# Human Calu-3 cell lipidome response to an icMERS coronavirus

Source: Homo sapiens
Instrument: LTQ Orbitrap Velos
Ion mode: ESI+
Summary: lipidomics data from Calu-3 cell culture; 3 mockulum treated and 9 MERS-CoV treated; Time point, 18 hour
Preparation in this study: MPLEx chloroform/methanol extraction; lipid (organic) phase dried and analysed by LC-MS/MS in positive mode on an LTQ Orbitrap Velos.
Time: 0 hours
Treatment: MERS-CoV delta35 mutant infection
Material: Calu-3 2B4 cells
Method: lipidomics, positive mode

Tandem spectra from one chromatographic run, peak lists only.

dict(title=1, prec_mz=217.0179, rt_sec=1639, m_z=np.array([85.1096, 88.8838, 111.0635, 115.1249, 129.0368, 129.9643, 155.0096, 157.0434, 158.1168, 159.1483, 161.1029, 173.0857, 174.9903, 175.9349, 177.0010, 199.1362, 200.0538, 202.0245]), height=np.array([7, 1, 10, 4, 18, 2, 88, 75, 2, 1, 8, 100, 15, 3, 2, 75, 6, 5]))

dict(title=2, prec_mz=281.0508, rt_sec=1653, m_z=np.array([81.0747, 109.0471, 125.1265, 148.9487, 153.1439, 167.0302, 172.1326, 179.1575, 185.0129, 193.0491, 197.0498, 206.0348, 211.1574, 218.9780, 221.1713, 223.0526, 235.0792, 237.0725, 245.1730, 246.2320, 263.2492, 264.1147]), height=np.array([5, 5, 5, 6, 9, 6, 5, 6, 8, 6, 7, 6, 7, 5, 17, 8, 9, 5, 11, 7, 100, 10]))

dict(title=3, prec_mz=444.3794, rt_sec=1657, m_z=np.array([132.9519, 152.0939, 188.1091, 300.3339, 314.2397, 319.3452, 323.3318, 325.3188, 341.1604, 359.2028, 359.9240, 384.2858, 385.2906, 386.3013, 387.1957, 399.2032, 400.1543, 409.3586, 426.3357, 427.2595, 429.0471, 429.7809]), height=np.array([7, 9, 7, 13, 6, 8, 9, 12, 9, 8, 18, 20, 12, 8, 11, 11, 11, 7, 34, 56, 100, 6]))

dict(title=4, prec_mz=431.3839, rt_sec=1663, m_z=np.array([98.9839, 119.9070, 128.9535, 163.0502, 208.9530, 210.9506, 221.9191, 273.9255, 298.8313, 298.8488, 310.0937, 312.2973, 318.9222, 341.0219, 343.0157, 361.0249, 431.3877]), height=np.array([100, 4, 17, 4, 46, 18, 4, 5, 4, 4, 4, 14, 6, 6, 25, 15, 26]))

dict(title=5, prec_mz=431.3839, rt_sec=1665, m_z=np.array([163.1455, 173.0995, 181.1711, 193.1962, 198.1102, 209.1625, 211.0539, 226.1577, 227.1691, 228.1880, 244.1382, 272.2735, 312.3472, 318.9696, 321.0013, 321.9628, 343.1557, 344.0270, 386.1621, 413.3759, 414.2942, 415.3302]), height=np.array([11, 25, 6, 6, 9, 18, 5, 10, 17, 55, 100, 5, 7, 22, 34, 5, 21, 5, 8, 17, 7, 6]))

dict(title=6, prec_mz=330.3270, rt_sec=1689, m_z=np.array([128.9942, 148.0473, 151.0822, 185.1700, 191.0938, 228.9500, 233.2069, 240.0694, 245.0252, 247.1406, 253.0643, 255.0464, 261.2364, 261.9649, 266.1639, 267.0398, 268.2885, 272.1740, 303.2932, 312.2745, 313.2702, 314.1942]), height=np.array([2, 2, 2, 1, 1, 7, 2, 1, 5, 1, 10, 8, 1, 1, 1, 2, 2, 2, 1, 33, 100, 2]))

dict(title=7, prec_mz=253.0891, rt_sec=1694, m_z=np.array([59.0687, 97.0998, 123.0570, 125.0843, 128.9335, 135.0392, 137.0266, 139.0176, 151.0419, 161.0488, 168.9501, 175.0650, 189.1695, 193.0711, 195.0514, 196.1202, 207.2005, 210.9475, 212.0934, 217.2601, 235.1352, 236.1202]), height=np.array([3, 3, 5, 7, 8, 5, 5, 7, 12, 3, 3, 3, 3, 50, 23, 8, 16, 34, 3, 9, 100, 3]))

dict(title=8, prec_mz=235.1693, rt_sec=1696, m_z=np.array([107.1246, 109.1310, 120.9515, 123.0256, 128.9935, 133.0802, 135.0982, 137.1000, 138.0948, 146.9039, 161.1349, 165.0965, 175.1339, 179.0612, 189.1330, 191.1018, 192.0728, 193.0436, 207.1797, 217.1778, 218.1230, 219.2707]), height=np.array([6, 7, 3, 6, 6, 7, 7, 8, 5, 4, 3, 5, 12, 45, 3, 10, 4, 45, 5, 100, 8, 5]))

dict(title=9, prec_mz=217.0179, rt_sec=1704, m_z=np.array([83.0269, 111.0526, 115.0069, 120.9681, 123.0322, 128.9340, 130.0396, 133.0298, 142.1467, 147.0284, 155.0262, 155.9235, 157.0667, 161.1436, 173.0528, 173.8855, 174.9616, 175.9642, 182.1372, 189.2230, 199.1028, 201.0851]), height=np.array([4, 9, 4, 6, 4, 3, 4, 9, 2, 3, 89, 5, 80, 3, 78, 2, 13, 10, 3, 20, 100, 3]))

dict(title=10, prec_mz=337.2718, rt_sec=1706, m_z=np.array([151.0554, 155.0917, 163.1006, 165.1120, 197.1368, 205.1403, 221.0885, 227.0160, 240.2963, 249.1516, 253.1757, 261.2437, 275.3073, 277.1106, 279.0992, 291.2372, 301.3307, 302.1682, 307.3168, 319.3167, 320.2926, 328.7572]), height=np.array([6, 5, 4, 5, 5, 4, 9, 4, 4, 11, 6, 5, 4, 13, 10, 6, 14, 4, 49, 100, 6, 4]))

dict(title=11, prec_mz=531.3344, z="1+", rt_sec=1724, m_z=np.array([255.1199, 275.2051, 361.3949, 369.2734, 373.3610, 399.3062, 410.4932, 418.1119, 443.3530, 446.1622, 449.3127, 471.3192, 472.5050, 473.5121, 475.3340, 485.4918, 486.5218, 487.7453, 495.1750, 508.2934, 509.3696, 522.7855]), height=np.array([47, 17, 22, 19, 17, 49, 25, 17, 23, 52, 31, 98, 42, 36, 100, 22, 50, 51, 33, 19, 35, 58]))

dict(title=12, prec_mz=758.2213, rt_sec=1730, m_z=np.array([95.9476, 149.0450, 184.0733, 221.0848, 225.0420, 275.0208, 281.0506, 299.0617, 303.7775, 305.2794, 341.0175, 355.0703, 359.0293, 415.0359, 429.0873, 460.5470, 590.7660, 681.2099, 699.3495]), height=np.array([2, 6, 100, 8, 4, 1, 20, 11, 2, 2, 10, 8, 6, 10, 6, 2, 2, 2, 2]))

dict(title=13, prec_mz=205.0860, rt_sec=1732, m_z=np.array([110.0258, 118.1095, 121.1256, 123.1043, 135.0639, 139.0399, 146.0474, 147.0244, 149.1483, 159.1007, 163.0527, 164.0289, 177.1080, 188.1037]), height=np.array([14, 40, 39, 37, 100, 21, 6, 8, 96, 13, 81, 26, 90, 77]))

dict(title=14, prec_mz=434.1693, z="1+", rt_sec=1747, m_z=np.array([98.9839, 128.9536, 163.0601, 173.0086, 173.1233, 210.9508, 235.0507, 237.0793, 418.0281, 431.9472]), height=np.array([32, 13, 10, 3, 3, 5, 3, 100, 3, 3]))

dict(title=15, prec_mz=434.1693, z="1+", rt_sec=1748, m_z=np.array([123.0019, 211.0559, 221.0717, 237.1247, 320.9536, 321.9358, 323.0075, 324.9986, 344.0872, 349.0728, 363.3771, 372.4230, 374.3190, 376.3627, 385.1327, 385.8096, 389.4329, 391.2049, 415.4146, 416.4475, 417.1726, 425.8046]), height=np.array([1, 2, 1, 29, 4, 3, 10, 4, 1, 1, 1, 1, 1, 2, 100, 3, 2, 2, 7, 16, 23, 2]))

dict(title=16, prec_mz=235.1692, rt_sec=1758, m_z=np.array([103.0246, 105.0923, 113.0583, 116.9487, 121.0290, 126.1394, 131.0739, 134.9705, 137.1395, 138.1633, 139.0505, 163.2054, 175.1485, 177.1437, 179.1154, 189.1826, 191.0491, 193.0678, 194.0732, 199.2513, 217.1797, 218.1444]), height=np.array([7, 2, 4, 5, 2, 3, 8, 8, 6, 9, 4, 29, 20, 7, 88, 5, 3, 95, 4, 24, 100, 10]))

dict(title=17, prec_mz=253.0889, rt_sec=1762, m_z=np.array([81.1099, 83.0905, 111.0664, 123.1465, 137.0966, 140.1156, 151.0890, 165.0586, 166.1180, 172.1764, 174.9879, 176.9308, 179.2190, 193.0718, 194.0362, 195.1589, 196.1389, 207.2063, 211.0846, 217.2013, 235.2014, 236.2518]), height=np.array([6, 5, 5, 9, 4, 4, 9, 6, 5, 8, 8, 5, 5, 35, 6, 32, 12, 9, 68, 18, 100, 13]))

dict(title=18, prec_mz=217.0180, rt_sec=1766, m_z=np.array([72.0051, 107.0832, 111.0688, 114.0529, 129.0727, 130.0785, 135.0795, 147.1308, 155.0189, 157.0425, 158.0121, 159.1585, 173.0370, 174.9988, 176.0766, 179.1713, 199.1280, 200.0508]), height=np.array([3, 1, 15, 5, 17, 6, 4, 1, 65, 54, 17, 9, 83, 6, 6, 2, 100, 1]))

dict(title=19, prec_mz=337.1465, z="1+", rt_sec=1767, m_z=np.array([95.0071, 109.0354, 123.1016, 147.0221, 151.1334, 155.0817, 157.0412, 169.1545, 179.1072, 225.2520, 237.2715, 267.2759, 275.2133, 277.2788, 279.1475, 281.2289, 291.2578, 292.3039, 295.0964, 301.3072, 319.3316, 320.2079]), height=np.array([5, 7, 5, 6, 11, 6, 4, 8, 9, 7, 5, 6, 4, 10, 24, 8, 15, 4, 14, 7, 100, 8]))

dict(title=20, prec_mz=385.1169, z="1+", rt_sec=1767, m_z=np.array([128.9528, 149.0447, 163.0604, 181.0708, 201.0729, 229.0613, 239.2239, 244.1359, 281.0508, 299.0630, 313.9316, 324.3264, 367.3327]), height=np.array([8, 14, 100, 20, 5, 7, 5, 5, 24, 20, 5, 11, 9]))

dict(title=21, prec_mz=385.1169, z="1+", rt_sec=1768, m_z=np.array([162.9973, 179.2294, 197.0522, 241.1733, 245.1447, 253.2571, 255.1866, 259.1655, 261.1474, 271.1904, 281.1127, 287.2636, 297.1650, 311.2161, 315.3302, 317.2013, 325.2353, 339.1881, 349.3082, 353.3627, 357.4250, 367.2684]), height=np.array([100, 3, 3, 9, 3, 4, 7, 7, 4, 3, 7, 5, 4, 3, 3, 3, 8, 3, 3, 4, 6, 66]))

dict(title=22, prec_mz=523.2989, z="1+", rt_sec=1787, m_z=np.array([115.0142, 116.9687, 167.0216, 193.0512, 207.0627, 221.0112, 247.1149, 297.1750, 309.1517, 319.0365, 323.1958, 325.1407, 401.1555, 438.0671, 438.8907, 445.3185, 461.6784, 463.2299, 464.2822, 481.2898, 505.4366, 506.3223]), height=np.array([2, 13, 2, 7, 2, 8, 3, 3, 5, 1, 1, 39, 100, 3, 2, 3, 1, 5, 1, 1, 9, 1]))

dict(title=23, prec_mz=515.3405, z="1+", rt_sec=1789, m_z=np.array([177.1456, 259.0393, 329.2551, 357.3321, 375.7009, 397.2304, 413.3541, 430.0753, 430.9932, 441.3186, 451.6623, 455.4567, 457.1571, 459.4467, 460.3132, 470.5401, 472.3628, 479.4977, 497.3622, 498.2097, 499.0719, 502.5996]), height=np.array([6, 6, 7, 9, 6, 7, 8, 19, 13, 42, 6, 14, 6, 100, 7, 6, 6, 11, 72, 27, 10, 6]))

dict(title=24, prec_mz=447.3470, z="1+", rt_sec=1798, m_z=np.array([85.0417, 99.0084, 141.0312, 149.0143, 165.0863, 195.1172, 256.1595, 277.0613, 289.1009, 307.2304, 343.1126, 355.2467, 361.9507, 363.1365, 388.2930, 389.1805, 402.4160, 425.8424, 429.4289, 431.2488, 432.1865, 439.3464]), height=np.array([21, 7, 54, 9, 4, 11, 5, 5, 100, 21, 5, 4, 6, 7, 6, 16, 6, 4, 47, 54, 9, 7]))

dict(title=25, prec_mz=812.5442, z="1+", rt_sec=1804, m_z=np.array([171.1059, 207.8961, 255.2342, 455.0206, 570.2978, 605.7218, 627.5663, 628.4695, 645.6316, 714.7296, 715.6681, 724.5755, 725.6193, 726.5474, 727.6533, 751.4509, 753.5894, 769.4103, 777.6310, 794.1655, 794.8092, 795.5952]), height=np.array([6, 41, 28, 3, 3, 33, 100, 4, 3, 8, 7, 5, 34, 7, 4, 4, 8, 4, 4, 4, 5, 7]))

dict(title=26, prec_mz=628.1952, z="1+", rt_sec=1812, m_z=np.array([223.0923, 240.9541, 270.2490, 341.3752, 342.3614, 354.0870, 371.0881, 424.9435, 445.1001, 468.4660, 471.3907, 541.0682, 543.7002, 568.5891, 569.9831, 581.7236, 587.4810, 593.2522, 609.5057, 610.5275, 611.4642, 616.0345]), height=np.array([66, 18, 13, 78, 22, 17, 100, 11, 65, 11, 11, 18, 27, 18, 20, 17, 16, 57, 19, 32, 92, 18]))

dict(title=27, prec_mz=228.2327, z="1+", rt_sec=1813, m_z=np.array([95.0909, 100.0296, 114.1004, 115.0212, 123.0985, 126.0574, 137.0693, 140.0114, 155.0385, 168.0958, 169.0208, 172.0552, 174.2251, 182.8424, 185.1927, 201.9510, 210.1221, 219.2711]), height=np.array([15, 7, 12, 28, 18, 23, 4, 11, 17, 49, 70, 21, 9, 12, 6, 19, 100, 8]))

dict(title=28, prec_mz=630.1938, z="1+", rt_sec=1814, m_z=np.array([211.0269, 329.2626, 332.2869, 371.1460, 373.1198, 446.8242, 450.3184, 455.2585, 517.6190, 525.2967, 541.4526, 543.4229, 545.1667, 570.7681, 584.4749, 585.8646, 586.8393, 594.4453, 595.1531, 611.6651, 612.5001, 613.4233]), height=np.array([12, 11, 11, 27, 25, 26, 12, 14, 15, 14, 15, 15, 51, 17, 17, 29, 18, 11, 19, 34, 100, 82]))

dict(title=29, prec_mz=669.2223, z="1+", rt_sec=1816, m_z=np.array([226.9782, 267.1737, 354.2275, 440.3314, 470.2097, 484.7986, 517.3333, 521.2536, 539.6107, 571.5074, 581.5731, 584.2333, 584.9909, 606.0743, 609.5789, 611.7137, 625.1677, 637.3348, 638.6083, 650.7140, 651.5625, 652.4052]), height=np.array([24, 32, 27, 26, 33, 22, 22, 26, 19, 55, 47, 54, 66, 22, 55, 27, 52, 22, 39, 58, 100, 27]))

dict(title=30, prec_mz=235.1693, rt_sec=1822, m_z=np.array([97.0221, 109.0732, 112.9843, 119.0968, 125.1095, 128.9284, 132.8585, 135.0807, 137.1238, 149.1841, 151.1045, 153.1899, 163.1062, 172.0776, 175.0040, 179.0796, 189.1742, 193.1406, 193.9892, 206.1248, 217.1629, 218.0519]), height=np.array([6, 3, 4, 4, 5, 9, 10, 10, 9, 3, 3, 3, 7, 2, 10, 53, 20, 46, 18, 5, 100, 21]))

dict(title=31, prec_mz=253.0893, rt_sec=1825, m_z=np.array([59.0446, 125.0734, 128.9420, 133.1289, 138.1253, 151.0474, 152.9930, 157.1690, 163.1195, 169.0259, 174.9720, 177.0990, 193.0708, 194.0897, 195.0589, 196.2475, 207.1370, 209.1278, 211.0763, 217.1981, 235.1349, 236.1244]), height=np.array([10, 2, 10, 3, 5, 15, 8, 3, 3, 7, 3, 5, 36, 3, 31, 11, 15, 4, 60, 15, 100, 19]))

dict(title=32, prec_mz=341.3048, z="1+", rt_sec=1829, m_z=np.array([81.0956, 83.0284, 95.0179, 97.0275, 99.0556, 109.0214, 111.0394, 123.0062, 125.0435, 137.0479, 151.0354, 153.1014, 165.1662, 179.1003, 193.2173, 249.2338, 267.2041, 285.2336, 323.2520, 341.3019]), height=np.array([4, 2, 8, 5, 1, 5, 3, 5, 1, 3, 2, 1, 1, 1, 1, 3, 10, 21, 1, 100]))

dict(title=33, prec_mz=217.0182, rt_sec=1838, m_z=np.array([97.1335, 101.1109, 108.9600, 111.0756, 114.0323, 114.8769, 129.0170, 129.8619, 133.0305, 144.0162, 149.0171, 154.9885, 157.0774, 158.0295, 161.0603, 172.0801, 173.0695, 175.0971, 189.2142, 199.1239, 199.9488]), height=np.array([3, 1, 3, 12, 2, 4, 13, 8, 1, 2, 1, 100, 60, 5, 7, 2, 92, 3, 10, 79, 5]))

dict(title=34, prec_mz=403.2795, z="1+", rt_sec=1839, m_z=np.array([104.9473, 136.8965, 284.2237, 321.2366, 329.2261, 330.2577, 367.3609, 385.2353, 386.2051]), height=np.array([2, 13, 1, 1, 100, 5, 1, 8, 2]))

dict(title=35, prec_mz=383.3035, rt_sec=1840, m_z=np.array([128.9536, 137.9705, 250.7898, 273.9792, 293.3634, 323.2261, 327.0783, 341.2368, 350.3106, 383.3006]), height=np.array([3, 2, 1, 1, 2, 13, 2, 2, 2, 100]))

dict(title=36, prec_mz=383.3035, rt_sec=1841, m_z=np.array([95.0563, 123.0235, 137.1053, 183.1775, 211.1757, 256.2077, 267.1180, 279.2546, 295.2508, 301.0987, 305.3187, 317.3543, 323.3446, 326.2552, 327.1886, 328.3825, 341.2825, 347.4290, 348.2835, 355.3203, 365.3488, 366.4482]), height=np.array([6, 7, 8, 7, 7, 8, 7, 7, 7, 6, 6, 11, 80, 8, 15, 10, 18, 13, 13, 21, 100, 19]))

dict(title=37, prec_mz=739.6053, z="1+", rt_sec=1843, m_z=np.array([381.3363, 433.0840, 455.0906, 557.6130, 593.6355, 619.5457, 623.4418, 639.4642, 654.5761, 679.6277, 680.6178, 681.5653, 694.6608, 696.2440, 697.6375, 698.6517, 703.5259, 704.3599, 721.1894, 721.8433, 722.5804, 726.4475]), height=np.array([28, 41, 39, 31, 32, 34, 26, 56, 100, 99, 53, 68, 31, 30, 35, 41, 90, 26, 34, 41, 91, 33]))

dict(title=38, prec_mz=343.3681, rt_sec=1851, m_z=np.array([95.1054, 96.0904, 97.0417, 149.0415, 151.1553, 187.2014, 205.1238, 209.1524, 211.2523, 229.2568, 255.2616, 259.2677, 267.3013, 269.2870, 273.2012, 283.2003, 286.2967, 293.2155, 311.2935, 313.3288, 315.3904, 325.3091]), height=np.array([31, 12, 11, 14, 11, 11, 12, 19, 12, 12, 21, 19, 19, 46, 22, 42, 27, 36, 100, 13, 14, 86]))

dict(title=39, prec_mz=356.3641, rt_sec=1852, m_z=np.array([85.1167, 111.0728, 144.1072, 159.1760, 211.1457, 229.2604, 254.2954, 267.1056, 268.1459, 268.9981, 281.2364, 295.3434, 296.2184, 297.1573, 311.3180, 314.3247, 321.3518, 328.3140, 338.3654, 339.2999, 340.0089, 353.9176]), height=np.array([8, 9, 6, 7, 9, 8, 13, 6, 53, 21, 8, 37, 26, 11, 15, 10, 11, 15, 100, 40, 33, 10]))

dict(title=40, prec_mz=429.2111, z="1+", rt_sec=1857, m_z=np.array([163.0191, 208.8783, 317.1020, 318.1207, 318.9152, 319.8115, 329.1743, 340.9933, 342.0337, 343.1448, 359.0549, 369.2478, 370.8705, 373.2301, 384.3456, 386.2572, 387.3869, 388.3201, 393.0386, 402.0767, 411.4853, 412.3667]), height=np.array([6, 13, 29, 10, 78, 9, 6, 100, 19, 6, 12, 16, 43, 9, 6, 7, 8, 27, 6, 23, 28, 12]))

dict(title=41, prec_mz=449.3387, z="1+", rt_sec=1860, m_z=np.array([267.3004, 323.3171, 330.1586, 337.3552, 361.4078, 385.3203, 386.9678, 387.6955, 389.3928, 390.3711, 391.3371, 392.4389, 403.4450, 404.2023, 407.3453, 408.4532, 413.3729, 414.2833, 417.2404, 431.4685, 432.4222, 433.1609]), height=np.array([5, 6, 5, 5, 5, 5, 4, 6, 16, 4, 14, 4, 14, 8, 5, 4, 4, 5, 4, 100, 24, 6]))

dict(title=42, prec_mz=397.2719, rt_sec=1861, m_z=np.array([108.9837, 114.9984, 120.9937, 137.1658, 209.1261, 219.1230, 223.1792, 255.1835, 263.2068, 283.2803, 285.2308, 299.1896, 323.2957, 337.4156, 338.1975, 339.1529, 341.2747, 351.4126, 353.7618, 355.2783, 379.3320, 380.1988]), height=np.array([6, 7, 7, 8, 10, 6, 5, 7, 5, 5, 5, 9, 11, 22, 40, 15, 8, 18, 7, 7, 100, 37]))

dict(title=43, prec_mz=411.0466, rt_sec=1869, m_z=np.array([104.9480, 216.9142, 236.2761, 271.1906, 293.1003, 298.1224, 327.2062, 329.1995, 329.9167, 337.2903, 340.2005, 347.3185, 351.2567, 353.1915, 365.3701, 367.2511, 369.1998, 375.3552, 376.3735, 393.3144, 394.3115, 402.7020]), height=np.array([4, 100, 2, 1, 2, 1, 3, 83, 1, 2, 1, 2, 8, 1, 1, 2, 4, 5, 1, 16, 5, 2]))

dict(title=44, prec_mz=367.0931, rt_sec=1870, m_z=np.array([111.1008, 125.0628, 191.1048, 197.0897, 219.2181, 226.2508, 240.1999, 268.2351, 277.2106, 279.1802, 289.2526, 293.2657, 305.1635, 307.1856, 308.9756, 310.0602, 321.3676, 323.0817, 331.3213, 339.9924, 349.2643, 350.2606]), height=np.array([5, 8, 6, 7, 7, 7, 8, 7, 5, 12, 7, 6, 7, 20, 100, 7, 8, 8, 16, 50, 95, 15]))

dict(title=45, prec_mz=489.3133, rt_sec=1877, m_z=np.array([128.9533, 189.9039, 205.9710, 222.9769, 223.9780, 224.9793, 265.0610, 265.9718, 285.0521, 321.1252, 377.1878, 400.9844, 433.2501, 466.1465, 487.2221, 489.3158]), height=np.array([2, 2, 2, 19, 11, 2, 3, 2, 2, 27, 100, 3, 13, 2, 7, 2]))

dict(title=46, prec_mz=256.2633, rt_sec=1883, m_z=np.array([71.0860, 84.0915, 131.0566, 134.0223, 142.9472, 147.0287, 156.1108, 156.9742, 173.0960, 186.1004, 186.9588, 192.0654, 195.1842, 196.1626, 199.1117, 213.0884, 220.1772, 221.2594, 228.1183, 233.0283, 238.1182, 239.1557]), height=np.array([5, 4, 4, 4, 7, 5, 6, 5, 9, 4, 5, 5, 5, 32, 7, 14, 17, 4, 7, 5, 100, 92]))

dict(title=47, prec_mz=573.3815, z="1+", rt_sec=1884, m_z=np.array([208.9476, 298.1944, 341.2132, 415.2851, 426.5035, 447.4127, 457.1263, 485.4092, 488.2798, 489.3664, 491.1386, 511.2978, 513.3801, 515.1216, 516.4671, 530.1107, 537.5040, 546.4550, 554.4893, 555.5741, 556.4486, 564.9609]), height=np.array([13, 20, 14, 22, 16, 24, 15, 39, 15, 56, 22, 20, 95, 50, 19, 43, 37, 23, 18, 100, 67, 49]))

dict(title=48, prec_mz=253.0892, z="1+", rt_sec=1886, m_z=np.array([59.0832, 109.0918, 111.1488, 124.9033, 136.0025, 138.0939, 149.1308, 151.0802, 165.1464, 167.0773, 169.0091, 175.0890, 179.1540, 183.0836, 193.0994, 195.0924, 196.1492, 210.9391, 217.2343, 218.2231, 225.1788, 235.2120]), height=np.array([14, 6, 6, 4, 5, 13, 6, 12, 7, 7, 24, 10, 11, 7, 57, 25, 25, 99, 22, 8, 7, 100]))

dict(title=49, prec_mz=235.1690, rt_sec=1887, m_z=np.array([95.1302, 113.0987, 119.0290, 131.1360, 131.9256, 137.1183, 138.1640, 146.9279, 151.0930, 158.0720, 159.9959, 161.1061, 175.0639, 177.0412, 179.0320, 180.0568, 189.1927, 191.0999, 193.0058, 194.1162, 217.1654, 218.0072]), height=np.array([15, 6, 3, 3, 3, 5, 6, 5, 5, 2, 5, 5, 16, 7, 50, 5, 6, 6, 77, 3, 100, 6]))

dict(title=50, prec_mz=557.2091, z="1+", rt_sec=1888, m_z=np.array([183.0913, 270.1405, 311.1193, 339.9698, 349.2058, 415.2883, 425.3403, 472.2438, 473.0593, 494.4781, 497.4705, 499.3179, 501.3936, 511.4618, 512.3758, 521.4487, 528.4385, 537.7847, 538.4180, 539.5604, 540.1878, 548.9730]), height=np.array([17, 3, 2, 17, 2, 2, 2, 20, 2, 4, 4, 5, 2, 2, 4, 5, 2, 2, 10, 38, 100, 5]))

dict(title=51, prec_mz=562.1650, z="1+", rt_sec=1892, m_z=np.array([311.3703, 361.2988, 362.2738, 378.3802, 419.8481, 446.4535, 473.4878, 477.5104, 488.5535, 500.6033, 501.3998, 502.3711, 504.5307, 516.4891, 517.5021, 525.5516, 526.6033, 543.6255, 544.4496, 545.4799, 547.8887, 553.5269]), height=np.array([7, 100, 20, 8, 12, 9, 13, 10, 10, 19, 9, 17, 20, 22, 81, 12, 7, 46, 66, 30, 8, 11]))

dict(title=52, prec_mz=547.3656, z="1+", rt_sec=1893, m_z=np.array([137.1291, 164.9317, 177.0488, 249.1774, 267.2455, 291.3182, 306.9814, 414.4566, 427.3297, 429.1799, 442.4653, 462.0615, 463.3803, 466.4180, 483.9156, 487.5578, 488.3546, 489.4663, 511.6095, 529.4754, 530.4653, 539.7474]), height=np.array([13, 10, 19, 7, 8, 7, 13, 7, 11, 13, 11, 8, 8, 14, 11, 31, 11, 28, 14, 100, 69, 11]))

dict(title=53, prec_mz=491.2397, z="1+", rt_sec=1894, m_z=np.array([123.0333, 142.9381, 144.0263, 163.0341, 164.9233, 184.8887, 184.9781, 184.9873, 206.9770, 208.9830, 223.9778, 224.9788, 230.2360, 231.0897, 250.9487, 270.1024, 329.2422, 379.1899, 433.9894, 487.2069, 489.2245, 491.2397]), height=np.array([3, 4, 3, 2, 5, 7, 5, 8, 16, 6, 6, 100, 3, 3, 3, 3, 5, 4, 2, 9, 39, 49]))

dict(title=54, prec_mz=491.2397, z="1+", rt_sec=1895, m_z=np.array([164.8597, 184.8963, 206.9298, 329.2443, 388.7395, 389.3830, 403.3128, 406.3883, 407.1999, 409.4060, 410.4527, 417.3988, 429.3828, 431.3816, 433.8761, 435.2537, 447.3321, 463.3720, 473.4128, 474.3529, 482.7751, 489.3115]), height=np.array([14, 12, 30, 9, 7, 9, 13, 8, 9, 6, 6, 8, 9, 20, 12, 28, 10, 11, 100, 13, 9, 19]))

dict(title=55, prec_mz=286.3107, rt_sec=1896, m_z=np.array([137.1221, 147.1040, 153.0965, 172.2220, 177.1759, 181.8982, 189.1426, 198.0714, 205.1707, 212.1032, 213.1989, 224.1049, 226.0461, 227.1323, 233.2004, 240.2071, 243.1839, 251.2401, 265.0167, 268.2651, 269.2749, 286.3073]), height=np.array([1, 1, 1, 1, 2, 1, 1, 1, 1, 1, 1, 1, 2, 2, 1, 1, 2, 1, 1, 16, 12, 100]))

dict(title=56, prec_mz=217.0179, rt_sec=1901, m_z=np.array([83.0335, 85.0049, 108.9037, 110.1413, 111.1075, 115.0377, 129.0950, 130.1351, 132.0223, 133.0120, 135.1455, 144.1607, 147.0825, 155.0552, 157.1314, 161.1451, 173.0720, 174.9683, 176.0593, 189.1508, 199.1306, 200.1359]), height=np.array([2, 2, 5, 2, 4, 3, 7, 7, 2, 4, 4, 5, 3, 66, 44, 2, 76, 12, 8, 3, 100, 1]))

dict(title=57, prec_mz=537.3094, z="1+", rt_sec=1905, m_z=np.array([104.1063, 128.9530, 149.0448, 198.0420, 281.0519, 282.0511, 291.0891, 299.0615, 300.0632, 416.0379, 537.3097]), height=np.array([2, 3, 3, 1, 4, 5, 1, 2, 2, 3, 100]))

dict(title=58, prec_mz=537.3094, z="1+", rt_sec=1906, m_z=np.array([281.1037, 282.1081, 283.0146, 300.1248, 323.2177, 375.1477, 415.2934, 418.0103, 425.2659, 451.4048, 452.1260, 453.1231, 455.4925, 477.4097, 479.2329, 491.9618, 493.5294, 495.5198, 504.1216, 519.3408, 520.1522, 521.2285]), height=np.array([9, 19, 4, 5, 4, 5, 5, 4, 4, 4, 5, 13, 4, 8, 7, 4, 4, 4, 55, 39, 100, 9]))

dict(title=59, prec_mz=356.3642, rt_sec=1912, m_z=np.array([164.0739, 172.1960, 175.0891, 176.0522, 181.0163, 183.1951, 185.0995, 213.1417, 218.1548, 262.2719, 268.1268, 269.1442, 295.2677, 297.1594, 298.2303, 310.3101, 312.3026, 315.2495, 321.3805, 322.8119, 338.3750, 339.3420]), height=np.array([5, 3, 8, 7, 9, 9, 13, 3, 8, 4, 5, 8, 11, 11, 5, 4, 14, 8, 4, 3, 100, 36]))

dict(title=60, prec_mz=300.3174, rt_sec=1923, m_z=np.array([130.0264, 171.1509, 187.1158, 188.0838, 192.1553, 198.2484, 199.1267, 223.2344, 226.1133, 227.1790, 235.9336, 241.0273, 242.0483, 254.1886, 255.1565, 256.2620, 259.1415, 261.9192, 264.2753, 273.1806, 282.2438, 283.2838]), height=np.array([6, 15, 5, 11, 6, 7, 6, 13, 12, 13, 14, 21, 13, 12, 15, 7, 19, 5, 10, 16, 100, 82]))
